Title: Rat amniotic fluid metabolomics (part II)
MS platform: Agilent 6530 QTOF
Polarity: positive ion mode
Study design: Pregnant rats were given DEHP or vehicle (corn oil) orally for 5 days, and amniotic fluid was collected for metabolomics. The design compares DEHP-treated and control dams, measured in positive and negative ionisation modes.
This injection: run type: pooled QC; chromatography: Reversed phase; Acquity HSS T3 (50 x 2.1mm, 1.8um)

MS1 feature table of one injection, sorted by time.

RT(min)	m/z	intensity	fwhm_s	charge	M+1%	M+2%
29.02	167.076	5.7e3	42	-	-	-
29.02	917.979	2.0e3	52	-	-	-
29.03	211.955	4.6e3	73	-	-	-
29.03	854.963	3.0e3	65	-	-	-
29.03	141.966	7.5e3	73	-	-	-
29.03	143.033	3.1e3	15	-	-	-
29.05	173.974	3.6e3	73	-	-	-
29.06	747.802	4.1e3	66	-	-	-
29.07	749.816	3.5e3	69	-	-	-
29.08	717.787	1.0e4	22	1	52	-
29.09	169.997	4.9e3	73	-	-	-
29.10	147.959	2.8e3	9	-	-	-
29.11	737.774	2.2e3	45	1	59	-
29.12	128.982	2.2e3	16	-	-	-
29.13	881.997	2.3e3	73	-	-	-
29.14	144.985	4.0e3	61	-	-	-
29.14	182.989	2.8e3	6	-	-	-
29.16	127.982	5.3e3	13	-	-	-
29.16	853.959	4.9e3	65	-	-	-
29.18	144.983	3.5e3	4	-	-	-
29.18	924.996	2.0e3	19	-	-	-
29.20	98.958	3.1e3	73	-	-	-
29.20	191.039	2.0e3	26	-	-	-
29.21	159.004	2.5e3	16	-	-	-
29.22	344.864	2.5e3	12	-	-	-
29.23	924.011	5.6e3	54	-	-	-
29.23	182.987	2.9e3	6	-	-	-
29.23	393.374	2.0e3	29	-	-	-
29.23	650.807	3.1e3	9	1	61	-
29.23	295.245	2.7e3	4	-	-	-
29.24	542.611	2.2e3	18	1	56	-
29.24	632.789	2.1e3	10	1	43	-
29.24	178.964	2.1e3	42	-	-	-
29.25	305.068	2.2e3	15	-	-	-
29.26	127.982	5.3e3	6	-	-	-
29.28	214.941	5.3e3	73	-	-	-
29.28	309.259	2.6e3	12	-	-	-
29.28	144.070	2.3e3	13	-	-	-
29.29	158.021	4.5e3	73	-	-	-
29.29	182.990	2.9e3	4	-	-	-
